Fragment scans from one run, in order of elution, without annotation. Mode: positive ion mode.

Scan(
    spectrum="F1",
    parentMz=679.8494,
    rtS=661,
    moz=np.array([117.099, 175.145, 313.216, 322.223, 371.264, 380.270, 389.277, 409.292, 438.314, 447.323, 467.341, 467.839, 496.361, 496.869, 505.366, 525.380, 554.408, 621.455]),
    intensity=np.array([452, 321, 382, 312, 354, 310, 539, 559, 999, 560, 540, 402, 570, 342, 939, 340, 385, 336])
)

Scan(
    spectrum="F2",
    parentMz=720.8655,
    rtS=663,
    moz=np.array([108.093, 211.017, 234.192, 351.010, 380.764, 438.316, 496.357, 505.364, 554.902, 594.430, 643.162, 680.566, 701.539, 701.847, 717.202, 717.522, 719.013, 720.866]),
    intensity=np.array([74, 61, 84, 56, 57, 62, 64, 70, 72, 56, 56, 59, 99, 219, 87, 84, 87, 999])
)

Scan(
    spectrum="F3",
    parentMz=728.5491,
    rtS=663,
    moz=np.array([117.098, 186.134, 389.269, 409.292, 419.281, 424.293, 453.826, 482.846, 487.354, 511.872, 539.885, 540.386, 679.498, 686.840, 687.176, 687.510, 687.840, 714.012]),
    intensity=np.array([342, 260, 277, 239, 219, 578, 204, 232, 189, 242, 227, 279, 236, 999, 742, 414, 188, 214])
)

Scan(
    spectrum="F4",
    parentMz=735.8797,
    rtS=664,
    moz=np.array([366.252, 380.266, 424.297, 438.320, 447.321, 453.321, 467.332, 482.346, 496.367, 511.367, 525.377, 540.885, 686.838, 687.185, 687.509, 733.533, 733.782, 735.879]),
    intensity=np.array([15, 21, 20, 16, 17, 22, 21, 29, 23, 17, 18, 17, 23, 30, 43, 29, 18, 999])
)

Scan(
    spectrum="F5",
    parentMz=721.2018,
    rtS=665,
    moz=np.array([115.081, 117.100, 273.200, 364.252, 380.768, 409.288, 431.303, 433.306, 438.311, 447.319, 460.314, 496.366, 496.852, 549.389, 685.749, 701.521, 717.993, 721.203]),
    intensity=np.array([32, 31, 29, 39, 30, 27, 38, 30, 36, 29, 37, 41, 27, 32, 36, 27, 28, 999])
)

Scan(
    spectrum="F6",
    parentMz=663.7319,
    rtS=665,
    moz=np.array([359.243, 402.279, 403.274, 437.298, 439.305, 455.292, 482.330, 495.296, 526.363, 533.360, 534.387, 541.383, 563.406, 569.915, 584.419, 635.453, 635.983, 663.726]),
    intensity=np.array([109, 128, 159, 207, 159, 105, 152, 107, 115, 118, 122, 112, 140, 133, 227, 121, 109, 999])
)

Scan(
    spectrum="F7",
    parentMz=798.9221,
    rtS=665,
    moz=np.array([108.093, 137.114, 157.134, 381.245, 438.321, 548.394, 635.940, 686.837, 687.182, 721.201, 735.534, 750.214, 750.572, 750.892, 751.227, 751.555, 779.944, 798.923]),
    intensity=np.array([87, 75, 125, 71, 109, 86, 100, 106, 98, 79, 104, 192, 143, 163, 161, 90, 75, 999])
)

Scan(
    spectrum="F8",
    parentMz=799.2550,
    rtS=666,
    moz=np.array([99.091, 157.114, 377.245, 402.291, 467.836, 504.363, 541.393, 547.888, 620.942, 686.838, 687.177, 706.517, 720.862, 735.538, 736.236, 750.562, 750.889, 799.256]),
    intensity=np.array([60, 57, 75, 77, 77, 68, 76, 76, 67, 67, 147, 83, 70, 65, 75, 169, 86, 999])
)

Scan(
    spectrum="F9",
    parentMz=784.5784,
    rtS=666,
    moz=np.array([206.156, 439.309, 453.327, 511.351, 591.416, 621.457, 687.171, 687.507, 706.537, 720.870, 722.256, 735.552, 735.884, 736.215, 736.558, 736.888, 765.215, 784.579]),
    intensity=np.array([43, 43, 59, 62, 54, 43, 50, 69, 65, 54, 45, 209, 229, 101, 78, 86, 65, 999])
)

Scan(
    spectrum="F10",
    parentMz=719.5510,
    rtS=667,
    moz=np.array([117.101, 233.187, 235.176, 402.284, 402.790, 409.791, 431.305, 431.815, 438.315, 438.820, 518.379, 518.873, 525.383, 554.399, 563.410, 607.439, 716.536, 716.868]),
    intensity=np.array([397, 397, 431, 999, 475, 397, 634, 475, 692, 400, 426, 463, 481, 484, 599, 576, 527, 565])
)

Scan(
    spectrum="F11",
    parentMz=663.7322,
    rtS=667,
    moz=np.array([158.976, 255.081, 265.182, 301.199, 329.263, 339.885, 346.214, 375.260, 377.230, 389.255, 396.262, 489.341, 491.344, 496.354, 540.385, 581.406, 651.470, 663.734]),
    intensity=np.array([159, 158, 168, 156, 159, 149, 134, 180, 194, 156, 166, 218, 200, 149, 147, 134, 144, 999])
)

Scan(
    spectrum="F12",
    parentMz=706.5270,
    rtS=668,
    moz=np.array([117.098, 186.136, 273.703, 380.271, 380.777, 409.294, 438.310, 438.821, 447.322, 467.334, 496.862, 505.365, 506.374, 563.409, 686.850, 687.179, 687.512, 706.527]),
    intensity=np.array([38, 37, 38, 36, 46, 57, 32, 47, 42, 34, 42, 50, 41, 40, 152, 131, 49, 999])
)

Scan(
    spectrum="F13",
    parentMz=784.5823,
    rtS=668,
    moz=np.array([99.050, 294.186, 409.287, 460.330, 467.842, 498.852, 526.370, 555.399, 598.436, 687.170, 735.555, 735.878, 736.217, 736.549, 736.894, 739.534, 765.217, 784.583]),
    intensity=np.array([35, 39, 44, 60, 38, 33, 34, 40, 34, 37, 85, 117, 117, 92, 72, 38, 38, 999])
)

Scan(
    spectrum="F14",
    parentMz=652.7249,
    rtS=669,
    moz=np.array([166.108, 175.145, 199.004, 281.137, 316.211, 331.215, 419.266, 435.279, 474.327, 505.369, 519.366, 538.475, 569.922, 576.924, 615.126, 648.965, 651.058, 652.726]),
    intensity=np.array([65, 76, 69, 66, 75, 67, 79, 102, 66, 77, 155, 66, 66, 87, 71, 66, 67, 999])
)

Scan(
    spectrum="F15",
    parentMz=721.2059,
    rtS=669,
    moz=np.array([157.136, 186.140, 373.260, 389.275, 402.283, 402.789, 409.295, 431.310, 433.306, 438.315, 460.328, 467.341, 467.841, 489.350, 518.373, 554.406, 665.485, 721.207]),
    intensity=np.array([12, 11, 13, 20, 11, 12, 15, 14, 11, 15, 19, 21, 15, 12, 14, 14, 20, 999])
)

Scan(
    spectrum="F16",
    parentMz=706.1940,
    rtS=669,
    moz=np.array([331.225, 351.254, 380.270, 409.292, 409.794, 438.315, 447.325, 467.345, 496.359, 496.866, 505.361, 525.382, 564.414, 679.504, 686.845, 687.187, 687.510, 706.194]),
    intensity=np.array([23, 21, 20, 35, 20, 29, 51, 40, 32, 23, 24, 34, 22, 27, 32, 37, 21, 999])
)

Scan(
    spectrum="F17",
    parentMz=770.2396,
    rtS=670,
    moz=np.array([342.250, 375.257, 388.271, 389.282, 424.299, 447.317, 475.331, 525.402, 591.929, 716.181, 720.872, 721.201, 721.537, 721.872, 722.537, 722.873, 751.227, 770.243]),
    intensity=np.array([70, 68, 75, 69, 90, 112, 106, 69, 78, 67, 216, 281, 202, 305, 111, 90, 70, 999])
)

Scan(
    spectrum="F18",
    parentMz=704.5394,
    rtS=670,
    moz=np.array([117.100, 186.137, 313.219, 351.244, 380.267, 389.274, 409.292, 409.794, 438.314, 447.323, 467.338, 467.843, 496.364, 525.881, 679.501, 701.523, 701.857, 702.191]),
    intensity=np.array([415, 408, 564, 604, 542, 609, 999, 381, 851, 479, 589, 428, 699, 481, 390, 708, 483, 514])
)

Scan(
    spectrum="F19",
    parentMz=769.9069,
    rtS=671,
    moz=np.array([117.097, 359.238, 395.267, 429.307, 438.821, 467.846, 496.372, 562.396, 563.405, 720.865, 721.202, 721.536, 721.871, 722.204, 722.544, 722.895, 767.542, 769.905]),
    intensity=np.array([45, 58, 48, 43, 39, 56, 47, 39, 46, 148, 182, 197, 93, 130, 43, 45, 40, 999])
)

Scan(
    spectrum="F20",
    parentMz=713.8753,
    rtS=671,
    moz=np.array([117.099, 175.148, 331.231, 344.235, 373.259, 375.260, 400.784, 402.281, 431.314, 438.310, 467.339, 467.838, 489.354, 496.358, 621.456, 679.504, 711.262, 711.510]),
    intensity=np.array([465, 488, 348, 379, 913, 369, 409, 579, 750, 346, 666, 511, 351, 546, 468, 531, 814, 999])
)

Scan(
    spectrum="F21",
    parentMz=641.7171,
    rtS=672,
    moz=np.array([233.199, 373.259, 375.259, 432.818, 453.315, 467.333, 519.369, 525.398, 555.421, 590.744, 591.911, 605.980, 636.982, 638.453, 638.680, 638.805, 639.448, 641.715]),
    intensity=np.array([157, 196, 168, 176, 251, 235, 163, 170, 219, 182, 159, 157, 165, 198, 159, 257, 186, 999])
)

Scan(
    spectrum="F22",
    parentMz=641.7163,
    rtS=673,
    moz=np.array([163.010, 201.146, 215.164, 243.170, 336.715, 415.299, 417.282, 519.876, 522.363, 578.439, 598.446, 598.958, 605.774, 613.441, 614.944, 639.157, 639.413, 641.717]),
    intensity=np.array([194, 144, 150, 179, 165, 171, 175, 150, 159, 161, 148, 181, 163, 227, 159, 156, 156, 999])
)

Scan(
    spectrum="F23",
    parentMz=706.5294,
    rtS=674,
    moz=np.array([117.099, 313.217, 351.245, 380.267, 389.276, 409.293, 409.796, 438.317, 438.816, 447.322, 467.337, 467.841, 496.359, 505.370, 554.404, 621.460, 679.499, 706.530]),
    intensity=np.array([15, 13, 14, 19, 27, 26, 13, 23, 15, 30, 21, 13, 29, 18, 22, 25, 17, 999])
)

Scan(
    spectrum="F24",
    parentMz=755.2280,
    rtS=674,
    moz=np.array([389.277, 409.291, 417.949, 424.293, 451.332, 453.319, 487.362, 679.508, 706.193, 706.529, 706.861, 707.198, 707.525, 707.856, 709.517, 720.518, 735.869, 755.231]),
    intensity=np.array([39, 40, 31, 32, 32, 32, 32, 34, 167, 230, 216, 64, 36, 41, 34, 35, 47, 999])
)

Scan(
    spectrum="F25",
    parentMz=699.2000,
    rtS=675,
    moz=np.array([117.098, 175.144, 313.220, 351.250, 351.752, 380.270, 389.277, 409.293, 410.300, 429.313, 438.319, 438.819, 447.321, 467.339, 505.367, 525.389, 525.886, 554.405]),
    intensity=np.array([445, 572, 559, 657, 370, 879, 442, 999, 572, 379, 773, 646, 880, 909, 545, 425, 478, 727])
)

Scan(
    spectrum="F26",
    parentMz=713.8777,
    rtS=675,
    moz=np.array([186.135, 351.248, 373.265, 380.271, 389.277, 402.286, 431.310, 431.808, 447.320, 489.356, 491.348, 496.363, 525.884, 554.404, 711.007, 711.268, 711.517, 711.841]),
    intensity=np.array([775, 404, 491, 745, 411, 524, 408, 625, 999, 625, 428, 699, 501, 484, 628, 458, 775, 444])
)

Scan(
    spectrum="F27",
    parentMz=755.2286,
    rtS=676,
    moz=np.array([175.145, 380.283, 438.315, 453.322, 467.341, 511.372, 563.411, 621.438, 679.501, 706.193, 706.527, 706.863, 707.198, 707.530, 707.861, 721.192, 735.539, 755.229]),
    intensity=np.array([46, 44, 50, 35, 40, 35, 42, 35, 37, 114, 199, 120, 105, 60, 49, 34, 36, 999])
)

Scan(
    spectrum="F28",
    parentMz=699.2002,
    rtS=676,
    moz=np.array([117.100, 255.177, 351.247, 371.262, 380.267, 380.774, 389.276, 409.291, 438.316, 438.818, 447.319, 467.334, 496.359, 496.860, 525.379, 525.877, 554.922, 563.414]),
    intensity=np.array([492, 290, 359, 290, 498, 401, 464, 836, 488, 522, 710, 999, 441, 490, 326, 372, 320, 294])
)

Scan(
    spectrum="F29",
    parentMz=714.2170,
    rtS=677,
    moz=np.array([342.239, 351.243, 373.260, 380.775, 389.283, 402.289, 431.304, 460.840, 467.836, 505.366, 518.379, 547.901, 576.926, 641.475, 711.276, 711.506, 711.864, 712.020]),
    intensity=np.array([720, 849, 566, 587, 613, 493, 639, 540, 493, 892, 618, 609, 510, 626, 716, 999, 707, 540])
)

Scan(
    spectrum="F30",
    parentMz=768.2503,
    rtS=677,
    moz=np.array([158.972, 371.255, 375.263, 405.274, 417.782, 424.300, 438.316, 447.322, 521.360, 525.386, 621.456, 679.499, 706.204, 720.872, 721.201, 721.541, 721.865, 722.201]),
    intensity=np.array([227, 239, 268, 268, 276, 227, 342, 332, 222, 220, 303, 414, 266, 964, 999, 367, 247, 328])
)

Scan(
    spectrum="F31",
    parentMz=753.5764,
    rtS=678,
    moz=np.array([117.098, 380.268, 389.270, 409.298, 424.295, 424.801, 438.313, 453.323, 467.338, 505.361, 511.873, 598.427, 706.190, 706.527, 706.857, 707.195, 707.539, 737.549]),
    intensity=np.array([110, 132, 108, 193, 146, 85, 148, 104, 88, 141, 124, 92, 999, 822, 672, 210, 174, 112])
)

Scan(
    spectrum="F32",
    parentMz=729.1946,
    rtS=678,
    moz=np.array([115.084, 313.217, 678.234, 688.998, 689.774, 705.784, 706.190, 706.526, 706.631, 706.857, 706.981, 707.201, 707.526, 711.790, 725.533, 725.876, 726.225, 726.527]),
    intensity=np.array([74, 50, 53, 59, 55, 52, 673, 999, 55, 425, 51, 248, 175, 53, 119, 130, 54, 65])
)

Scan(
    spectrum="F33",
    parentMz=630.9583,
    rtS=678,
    moz=np.array([158.974, 170.064, 228.836, 274.177, 289.721, 365.257, 372.255, 374.756, 432.289, 451.652, 467.841, 485.016, 511.375, 563.372, 605.955, 625.410, 626.469, 630.959]),
    intensity=np.array([999, 252, 278, 252, 282, 282, 252, 259, 435, 263, 259, 294, 259, 256, 275, 324, 282, 972])
)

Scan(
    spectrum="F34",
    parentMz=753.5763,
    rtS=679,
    moz=np.array([337.228, 389.277, 395.277, 409.291, 438.317, 438.812, 453.319, 467.335, 482.347, 511.365, 525.381, 563.405, 679.501, 706.194, 706.527, 706.863, 707.196, 737.557]),
    intensity=np.array([95, 99, 95, 97, 153, 95, 97, 140, 135, 153, 104, 96, 106, 759, 999, 325, 267, 118])
)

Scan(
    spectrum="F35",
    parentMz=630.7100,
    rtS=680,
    moz=np.array([90.982, 158.975, 229.049, 306.209, 329.257, 367.244, 395.130, 400.786, 411.959, 424.514, 432.307, 438.326, 497.858, 526.880, 532.866, 562.401, 610.500, 630.709]),
    intensity=np.array([216, 263, 174, 187, 208, 247, 174, 176, 216, 176, 184, 179, 179, 184, 189, 187, 187, 999])
)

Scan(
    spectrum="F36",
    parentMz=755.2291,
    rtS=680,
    moz=np.array([373.259, 395.278, 424.303, 447.324, 453.316, 467.334, 511.377, 547.394, 554.411, 563.409, 679.499, 706.195, 706.530, 706.865, 707.196, 707.537, 709.524, 755.232]),
    intensity=np.array([20, 25, 30, 21, 22, 23, 26, 21, 20, 33, 20, 76, 76, 65, 20, 22, 20, 999])
)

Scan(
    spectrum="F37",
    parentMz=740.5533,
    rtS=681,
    moz=np.array([115.083, 117.100, 215.167, 433.305, 438.319, 438.813, 447.324, 460.331, 467.338, 505.359, 549.398, 554.410, 621.456, 687.846, 721.196, 722.532, 737.546, 740.552]),
    intensity=np.array([30, 29, 29, 31, 50, 40, 31, 42, 38, 43, 29, 51, 34, 34, 29, 41, 32, 999])
)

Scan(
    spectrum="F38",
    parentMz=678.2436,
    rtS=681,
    moz=np.array([87.050, 195.155, 202.191, 380.265, 417.291, 418.282, 436.920, 453.317, 454.331, 455.964, 490.348, 525.357, 533.394, 552.483, 620.454, 674.441, 674.927, 678.241]),
    intensity=np.array([148, 126, 129, 133, 214, 284, 133, 181, 129, 148, 145, 139, 145, 145, 133, 138, 131, 999])
)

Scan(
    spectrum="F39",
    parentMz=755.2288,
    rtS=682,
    moz=np.array([117.099, 379.264, 395.279, 438.320, 448.330, 453.324, 467.343, 482.363, 489.344, 540.383, 563.411, 598.938, 706.189, 706.528, 706.862, 707.532, 709.517, 755.230]),
    intensity=np.array([39, 21, 20, 27, 21, 43, 31, 21, 25, 23, 22, 21, 62, 97, 60, 25, 32, 999])
)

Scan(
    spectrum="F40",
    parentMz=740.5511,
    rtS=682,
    moz=np.array([108.093, 233.190, 373.259, 380.267, 389.276, 402.279, 409.296, 431.302, 433.308, 447.318, 460.834, 467.339, 489.345, 496.860, 621.461, 679.508, 737.284, 740.554]),
    intensity=np.array([28, 31, 28, 37, 28, 37, 28, 24, 30, 39, 25, 26, 24, 24, 34, 28, 24, 999])
)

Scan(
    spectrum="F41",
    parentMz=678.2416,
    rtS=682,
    moz=np.array([176.801, 188.113, 207.002, 327.248, 345.224, 388.264, 395.265, 447.298, 479.023, 507.685, 512.698, 517.390, 525.384, 546.383, 563.400, 644.965, 675.510, 678.239]),
    intensity=np.array([109, 110, 118, 131, 110, 110, 115, 110, 110, 112, 115, 129, 121, 119, 159, 121, 143, 999])
)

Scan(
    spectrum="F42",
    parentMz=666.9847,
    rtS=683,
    moz=np.array([117.101, 163.007, 172.129, 174.086, 197.126, 371.270, 410.289, 427.209, 479.325, 512.356, 548.386, 556.870, 577.404, 628.959, 657.473, 663.950, 665.221, 666.983]),
    intensity=np.array([174, 158, 138, 120, 131, 125, 127, 122, 158, 120, 131, 155, 146, 125, 150, 141, 158, 999])
)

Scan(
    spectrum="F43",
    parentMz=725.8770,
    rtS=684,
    moz=np.array([115.081, 409.290, 438.316, 438.819, 439.310, 467.343, 496.358, 496.862, 525.396, 562.404, 689.255, 706.193, 706.528, 706.858, 707.204, 707.529, 722.192, 725.875]),
    intensity=np.array([46, 72, 99, 45, 51, 61, 51, 72, 50, 50, 58, 172, 109, 188, 83, 66, 47, 999])
)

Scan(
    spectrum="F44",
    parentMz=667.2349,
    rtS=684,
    moz=np.array([163.002, 171.975, 275.172, 360.243, 396.206, 396.262, 482.356, 483.353, 502.878, 533.715, 603.647, 605.443, 606.939, 613.421, 621.468, 651.951, 653.459, 667.236]),
    intensity=np.array([62, 61, 104, 74, 66, 113, 79, 64, 64, 62, 66, 71, 64, 65, 67, 63, 62, 999])
)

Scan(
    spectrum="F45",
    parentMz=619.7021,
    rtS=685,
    moz=np.array([130.974, 225.101, 255.169, 266.194, 331.226, 345.226, 390.269, 393.335, 455.013, 481.262, 487.172, 491.345, 542.375, 562.976, 577.913, 600.170, 611.478, 619.700]),
    intensity=np.array([224, 246, 231, 231, 231, 228, 231, 349, 228, 231, 312, 265, 228, 301, 261, 235, 235, 999])
)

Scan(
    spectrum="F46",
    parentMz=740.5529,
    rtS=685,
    moz=np.array([197.132, 351.250, 373.261, 380.270, 402.287, 409.288, 431.309, 447.317, 489.346, 489.850, 505.367, 518.377, 549.392, 576.422, 679.509, 737.035, 737.545, 740.553]),
    intensity=np.array([25, 19, 15, 29, 27, 27, 22, 18, 16, 24, 15, 16, 15, 25, 17, 26, 19, 999])
)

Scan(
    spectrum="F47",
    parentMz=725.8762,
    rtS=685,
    moz=np.array([313.212, 351.245, 389.272, 409.295, 410.304, 438.317, 447.326, 496.855, 525.381, 545.890, 563.415, 640.461, 679.498, 706.187, 706.528, 706.861, 707.193, 725.877]),
    intensity=np.array([32, 33, 49, 59, 29, 33, 46, 34, 59, 29, 29, 36, 31, 80, 91, 33, 41, 999])
)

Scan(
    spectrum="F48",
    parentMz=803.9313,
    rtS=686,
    moz=np.array([165.116, 322.224, 431.305, 439.816, 468.348, 489.850, 555.393, 643.003, 651.468, 679.499, 706.202, 754.892, 755.230, 755.557, 757.053, 768.566, 787.409, 803.930]),
    intensity=np.array([61, 62, 61, 108, 96, 117, 70, 71, 69, 88, 91, 76, 214, 90, 64, 73, 61, 999])
)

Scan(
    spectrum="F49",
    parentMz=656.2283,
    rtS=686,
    moz=np.array([214.814, 337.227, 374.258, 379.280, 402.797, 409.779, 417.291, 421.288, 454.311, 482.353, 489.342, 577.913, 591.914, 606.430, 635.949, 652.474, 653.433, 656.229]),
    intensity=np.array([128, 180, 151, 166, 132, 203, 169, 151, 126, 134, 139, 132, 128, 150, 126, 153, 201, 999])
)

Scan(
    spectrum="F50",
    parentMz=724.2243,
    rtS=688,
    moz=np.array([186.136, 380.265, 380.776, 389.272, 409.292, 409.795, 438.316, 438.816, 447.318, 467.338, 496.359, 505.368, 525.376, 563.410, 583.429, 679.505, 720.866, 721.537]),
    intensity=np.array([632, 470, 418, 555, 999, 579, 444, 519, 457, 737, 499, 418, 360, 409, 424, 654, 403, 377])
)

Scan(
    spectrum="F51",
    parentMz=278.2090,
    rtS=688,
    moz=np.array([91.061, 105.077, 115.062, 117.078, 129.078, 141.079, 155.096, 178.090, 179.097, 191.098, 192.104, 203.099, 204.106, 205.115, 218.124, 233.148, 234.152, 278.207]),
    intensity=np.array([309, 793, 202, 681, 272, 219, 248, 441, 419, 999, 266, 362, 339, 644, 826, 470, 192, 405])
)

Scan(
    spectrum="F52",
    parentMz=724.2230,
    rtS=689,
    moz=np.array([117.097, 186.135, 331.233, 380.267, 389.276, 409.293, 438.315, 447.323, 467.339, 467.844, 496.364, 496.861, 505.370, 554.401, 554.902, 563.406, 621.461, 679.504]),
    intensity=np.array([640, 504, 430, 774, 876, 703, 843, 782, 999, 434, 648, 415, 462, 430, 721, 456, 634, 478])
)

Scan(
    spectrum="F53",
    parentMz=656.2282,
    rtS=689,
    moz=np.array([194.145, 343.240, 355.000, 363.910, 375.249, 380.283, 387.924, 388.765, 432.304, 438.315, 455.314, 460.820, 490.838, 569.399, 645.141, 651.301, 654.313, 656.229]),
    intensity=np.array([159, 159, 175, 204, 171, 177, 177, 171, 222, 251, 168, 162, 173, 220, 159, 206, 173, 999])
)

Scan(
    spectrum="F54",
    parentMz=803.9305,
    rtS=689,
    moz=np.array([95.925, 99.091, 331.231, 496.359, 497.350, 526.366, 576.380, 583.912, 681.506, 706.175, 720.479, 725.864, 740.204, 740.472, 741.229, 754.544, 754.906, 803.930]),
    intensity=np.array([75, 76, 78, 79, 115, 110, 85, 87, 96, 76, 74, 112, 92, 73, 75, 90, 101, 999])
)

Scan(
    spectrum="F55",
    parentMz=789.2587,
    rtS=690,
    moz=np.array([313.225, 359.249, 460.826, 475.334, 475.841, 504.862, 525.421, 533.885, 620.453, 725.548, 725.887, 740.217, 740.557, 740.893, 741.225, 742.252, 787.266, 789.258]),
    intensity=np.array([58, 53, 60, 54, 42, 51, 45, 62, 55, 46, 46, 89, 220, 126, 159, 43, 54, 999])
)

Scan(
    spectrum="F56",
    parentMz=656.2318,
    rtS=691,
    moz=np.array([148.994, 174.927, 374.262, 380.270, 395.268, 438.314, 447.322, 467.346, 496.397, 538.906, 581.410, 585.429, 592.415, 628.485, 652.719, 653.843, 653.955, 656.227]),
    intensity=np.array([147, 106, 158, 195, 130, 102, 98, 170, 110, 103, 112, 142, 166, 99, 112, 107, 96, 999])
)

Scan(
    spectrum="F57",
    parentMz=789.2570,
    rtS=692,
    moz=np.array([417.297, 438.313, 453.323, 467.838, 505.367, 533.374, 591.942, 725.547, 726.207, 726.542, 737.553, 740.225, 740.558, 740.891, 741.223, 741.563, 781.578, 789.258]),
    intensity=np.array([41, 43, 51, 43, 44, 47, 44, 61, 53, 50, 44, 85, 51, 70, 80, 53, 44, 999])
)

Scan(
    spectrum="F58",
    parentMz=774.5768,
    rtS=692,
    moz=np.array([117.097, 371.270, 380.777, 389.274, 424.300, 438.297, 511.356, 525.386, 621.458, 670.932, 725.542, 725.873, 726.213, 726.406, 726.549, 726.879, 727.232, 774.582]),
    intensity=np.array([61, 74, 58, 58, 69, 56, 85, 65, 51, 51, 249, 323, 408, 55, 125, 114, 76, 999])
)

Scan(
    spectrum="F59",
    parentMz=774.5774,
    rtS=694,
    moz=np.array([115.083, 219.154, 266.197, 366.252, 477.328, 482.343, 511.867, 547.899, 583.427, 679.509, 725.537, 725.873, 726.212, 726.537, 726.860, 727.207, 743.531, 774.575]),
    intensity=np.array([44, 58, 40, 51, 40, 42, 38, 49, 52, 39, 122, 245, 146, 121, 59, 57, 45, 999])
)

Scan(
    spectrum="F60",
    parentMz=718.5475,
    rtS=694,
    moz=np.array([117.100, 175.144, 273.200, 322.225, 351.751, 389.278, 409.290, 409.790, 438.312, 438.815, 447.321, 467.343, 467.845, 496.362, 496.866, 525.380, 525.880, 554.404]),
    intensity=np.array([416, 616, 376, 423, 383, 432, 712, 733, 595, 388, 999, 588, 334, 849, 637, 402, 341, 557])
)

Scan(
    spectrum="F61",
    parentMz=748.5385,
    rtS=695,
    moz=np.array([345.733, 463.332, 467.840, 496.354, 583.425, 703.497, 704.278, 712.235, 725.537, 725.873, 726.209, 726.539, 726.873, 728.272, 744.882, 745.559, 745.886, 746.232]),
    intensity=np.array([95, 102, 102, 174, 95, 116, 95, 111, 952, 908, 999, 527, 177, 115, 203, 163, 137, 100])
)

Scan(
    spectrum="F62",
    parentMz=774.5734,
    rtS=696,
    moz=np.array([361.241, 395.777, 419.281, 424.794, 438.314, 481.343, 511.374, 511.867, 540.383, 554.404, 569.413, 709.511, 725.540, 725.876, 726.206, 726.540, 754.891, 774.574]),
    intensity=np.array([39, 39, 40, 40, 47, 45, 35, 41, 40, 40, 39, 41, 103, 245, 226, 106, 37, 999])
)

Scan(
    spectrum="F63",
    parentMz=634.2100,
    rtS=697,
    moz=np.array([108.089, 115.085, 199.084, 206.121, 330.261, 377.921, 393.270, 409.289, 490.841, 511.328, 512.367, 525.384, 537.343, 598.950, 624.458, 629.969, 631.473, 634.210]),
    intensity=np.array([126, 118, 144, 119, 146, 125, 135, 118, 125, 146, 119, 240, 126, 137, 123, 118, 133, 999])
)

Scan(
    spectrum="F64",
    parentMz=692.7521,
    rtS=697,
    moz=np.array([158.986, 195.120, 377.160, 403.296, 425.942, 432.288, 439.390, 447.307, 462.308, 475.325, 523.393, 553.663, 577.428, 627.293, 655.964, 689.226, 689.998, 692.756]),
    intensity=np.array([100, 103, 100, 126, 106, 188, 106, 110, 118, 165, 115, 123, 110, 106, 131, 104, 148, 999])
)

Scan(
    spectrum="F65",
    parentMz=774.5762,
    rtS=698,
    moz=np.array([179.125, 186.134, 400.287, 424.303, 437.309, 453.316, 453.823, 467.337, 477.328, 482.845, 511.877, 540.389, 725.537, 725.868, 726.210, 726.535, 767.549, 774.577]),
    intensity=np.array([24, 38, 26, 25, 25, 32, 21, 23, 23, 23, 21, 21, 57, 108, 93, 40, 24, 999])
)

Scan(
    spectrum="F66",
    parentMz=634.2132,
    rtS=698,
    moz=np.array([90.984, 133.093, 158.973, 231.117, 269.065, 296.209, 316.203, 330.733, 388.777, 417.789, 438.317, 481.854, 497.852, 538.889, 554.417, 578.901, 598.207, 634.208]),
    intensity=np.array([143, 131, 203, 145, 126, 139, 135, 133, 141, 129, 191, 129, 240, 145, 160, 131, 209, 999])
)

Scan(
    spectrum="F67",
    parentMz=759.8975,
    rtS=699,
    moz=np.array([186.146, 335.257, 380.283, 402.283, 448.324, 460.826, 461.348, 467.344, 489.350, 605.475, 665.477, 703.492, 715.029, 723.521, 740.870, 740.887, 757.910, 759.897]),
    intensity=np.array([43, 41, 42, 81, 51, 54, 42, 63, 49, 45, 59, 46, 48, 52, 60, 57, 68, 999])
)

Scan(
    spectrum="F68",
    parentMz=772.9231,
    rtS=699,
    moz=np.array([99.087, 157.129, 172.118, 186.136, 273.203, 337.229, 373.252, 409.292, 419.287, 429.306, 431.814, 491.361, 496.362, 569.409, 725.540, 725.873, 726.211, 726.538]),
    intensity=np.array([185, 181, 166, 191, 165, 155, 143, 189, 207, 153, 149, 157, 165, 195, 999, 942, 554, 504])
)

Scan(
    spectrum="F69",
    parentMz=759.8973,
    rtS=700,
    moz=np.array([186.138, 342.248, 373.259, 402.274, 409.289, 432.292, 438.313, 448.322, 467.840, 489.355, 490.350, 496.362, 547.391, 663.470, 723.537, 740.530, 756.228, 759.898]),
    intensity=np.array([38, 27, 30, 31, 41, 36, 33, 31, 47, 32, 30, 53, 56, 35, 38, 31, 32, 999])
)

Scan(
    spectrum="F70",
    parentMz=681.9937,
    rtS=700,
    moz=np.array([90.980, 330.233, 337.735, 425.950, 454.315, 475.337, 477.341, 495.329, 511.859, 533.367, 569.913, 577.422, 599.917, 618.524, 666.987, 678.956, 678.993, 681.994]),
    intensity=np.array([214, 118, 117, 123, 129, 169, 139, 121, 124, 144, 144, 184, 130, 120, 220, 141, 127, 999])
)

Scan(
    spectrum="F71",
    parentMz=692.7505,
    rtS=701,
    moz=np.array([353.224, 366.240, 387.260, 389.246, 409.776, 446.309, 466.335, 487.380, 489.340, 490.747, 491.800, 529.376, 540.396, 576.057, 576.921, 592.413, 678.713, 692.752]),
    intensity=np.array([130, 153, 129, 134, 146, 125, 134, 134, 136, 150, 143, 132, 136, 148, 192, 130, 136, 999])
)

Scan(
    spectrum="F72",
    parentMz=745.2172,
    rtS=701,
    moz=np.array([234.192, 273.205, 274.705, 371.256, 389.274, 409.289, 409.799, 438.315, 447.318, 496.856, 561.382, 583.434, 725.524, 725.537, 725.868, 726.201, 726.543, 745.215]),
    intensity=np.array([77, 48, 48, 47, 132, 49, 71, 93, 51, 50, 48, 73, 133, 68, 161, 195, 103, 999])
)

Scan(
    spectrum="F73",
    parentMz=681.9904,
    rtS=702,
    moz=np.array([229.170, 264.175, 271.177, 289.695, 306.213, 359.238, 380.265, 381.751, 387.928, 405.180, 424.294, 441.975, 461.328, 475.336, 475.821, 533.376, 628.458, 681.988]),
    intensity=np.array([123, 121, 117, 123, 117, 120, 151, 178, 132, 137, 183, 123, 129, 120, 128, 172, 151, 999])
)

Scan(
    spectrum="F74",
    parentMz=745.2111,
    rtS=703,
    moz=np.array([157.112, 186.132, 351.241, 380.262, 389.266, 410.295, 438.309, 447.308, 505.352, 525.879, 554.390, 583.419, 621.443, 725.524, 725.860, 726.193, 726.521, 745.210]),
    intensity=np.array([40, 39, 74, 73, 57, 45, 80, 58, 39, 56, 45, 40, 44, 76, 73, 73, 62, 999])
)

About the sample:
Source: Mus musculus
Mass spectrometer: maXis
Treatment: pHMO in drinking water
Time: day of treatment: d6
Treatment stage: Treatment
Material: feces
Method: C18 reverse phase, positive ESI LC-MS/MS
